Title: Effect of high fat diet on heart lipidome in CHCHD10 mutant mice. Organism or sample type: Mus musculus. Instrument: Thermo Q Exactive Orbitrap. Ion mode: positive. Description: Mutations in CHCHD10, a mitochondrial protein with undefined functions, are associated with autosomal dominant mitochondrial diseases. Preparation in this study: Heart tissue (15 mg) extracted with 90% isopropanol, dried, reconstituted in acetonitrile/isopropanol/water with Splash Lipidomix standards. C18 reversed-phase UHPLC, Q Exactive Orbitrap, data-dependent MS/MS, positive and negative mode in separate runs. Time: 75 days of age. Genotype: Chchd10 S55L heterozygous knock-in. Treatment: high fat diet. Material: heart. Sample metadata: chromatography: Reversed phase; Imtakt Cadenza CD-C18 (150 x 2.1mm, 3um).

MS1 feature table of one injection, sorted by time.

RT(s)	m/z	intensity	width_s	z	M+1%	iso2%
1346	759.635	2.8e5	12	-	-	-
1347	668.654	5.0e6	9	1	49	11
1347	613.571	3.8e6	8	-	-	-
1347	835.599	3.0e6	9	1	65	19
1347	841.680	2.7e6	9	1	50	17
1347	726.639	2.4e6	8	1	51	-
1347	1030.798	1.4e6	12	1	85	44
1347	856.718	8.7e5	9	1	56	-
1347	812.696	7.2e5	15	-	-	-
1347	646.612	5.0e5	9	-	-	-
1347	759.572	4.7e5	39	-	-	-
1347	816.757	4.1e5	6	-	-	-
1347	840.683	3.8e5	8	-	-	-
1347	706.634	3.7e5	12	-	-	-
1347	744.556	3.6e5	9	-	-	-
1347	619.566	3.5e5	12	-	-	-
1347	698.664	3.5e5	8	-	-	-
1347	628.585	3.1e5	9	-	-	-
1347	1062.780	2.8e5	13	-	-	-
1347	828.685	2.7e5	9	-	-	-
1347	531.492	2.5e5	6	-	-	-
1349	663.948	3.7e5	33	-	-	-
1349	482.405	3.7e5	9	-	-	-
1349	633.530	3.4e5	11	-	-	-
1349	666.638	3.0e5	5	-	-	-
1349	715.564	2.5e5	6	-	-	-
1350	723.732	3.9e6	7	1	53	12
1350	737.748	3.4e6	7	1	57	17
1350	658.610	2.3e6	6	-	-	-
1350	1170.851	1.7e6	7	1	67	31
1350	709.612	1.6e6	9	1	64	-
1350	627.535	1.5e6	8	-	-	-
1350	718.634	1.1e6	14	1	51	-
1350	600.606	8.5e5	7	1	53	-
1350	870.696	4.5e5	11	1	81	-
1350	794.566	3.5e5	33	-	-	-
1350	854.740	2.8e5	13	-	-	-
1351	608.670	4.0e6	8	1	48	11
1351	531.408	2.8e6	176	-	-	-
1351	680.665	1.8e6	8	1	42	-
1351	1075.841	8.5e5	6	1	74	-
1351	665.588	8.3e5	8	-	-	-
1351	385.273	5.4e5	13	-	-	-
1351	916.706	4.7e5	21	-	-	-
1351	673.517	4.5e5	9	1	62	-
1351	784.584	4.5e5	29	-	-	-
1351	823.715	4.0e5	8	-	-	-
1351	1016.803	3.6e5	7	-	-	-
1351	392.287	3.5e5	8	-	-	-
1351	310.310	3.5e5	14	-	-	-
1351	734.570	3.4e5	6	-	-	-
1351	840.726	3.4e5	8	-	-	-
1351	836.680	3.3e5	8	-	-	-
1351	264.268	2.8e5	7	-	-	-
1351	660.953	2.7e5	57	-	-	-
1352	659.596	5.4e6	8	1	45	15
1352	683.597	4.7e6	7	1	46	-
1352	700.623	4.3e6	7	1	45	-
1352	676.623	2.9e6	9	1	49	15
1352	1058.815	2.3e6	7	1	62	31
1352	547.472	1.3e6	10	1	48	-
1352	694.682	1.1e6	8	1	46	-
1352	708.611	8.6e5	9	-	-	-
1352	389.304	7.0e5	12	-	-	-
1352	720.688	4.5e5	6	-	-	-
1352	908.789	3.8e5	14	-	-	-
1352	1082.835	3.6e5	6	1	58	-
1352	784.665	3.0e5	24	-	-	-
1352	411.398	2.8e5	5	-	-	-
1352	915.782	2.8e5	6	-	-	-
1353	573.487	5.2e6	10	1	42	-
1353	656.582	1.3e6	19	-	-	-
1353	682.599	1.0e6	9	-	-	-
1353	1006.781	9.7e5	8	1	63	-
1353	781.613	8.0e5	6	1	47	-
1353	858.724	5.6e5	11	1	56	-
1353	572.525	4.6e5	6	-	-	-
1353	1078.819	3.9e5	5	1	72	-
1353	734.629	3.2e5	7	-	-	-
1354	1055.296	1.1e6	8	1	75	69
1354	832.715	1.0e6	9	1	52	-
1354	869.723	2.8e5	12	-	-	-
1356	1054.295	9.2e5	9	-	-	-
1356	1187.751	7.3e5	10	1	68	-
1356	361.273	2.9e5	9	-	-	-
1356	783.689	2.8e5	13	-	-	-
1356	1186.766	2.8e5	8	-	-	-
1357	617.513	2.7e6	12	1	44	-
1357	851.483	1.1e6	13	1	77	-
1357	930.724	3.8e5	13	-	-	-
1357	1033.805	3.4e5	21	-	-	-
1357	807.573	3.3e5	22	-	-	-
1358	694.634	5.6e6	13	1	54	15
1358	850.499	2.0e6	13	-	-	-
1358	1169.739	1.1e6	12	1	93	-
1358	754.651	1.0e6	8	1	55	-
1358	729.657	4.9e5	16	-	-	-
1358	783.572	3.7e5	26	-	-	-
1358	935.809	3.5e5	24	-	-	-
1359	367.320	6.9e5	13	-	-	-
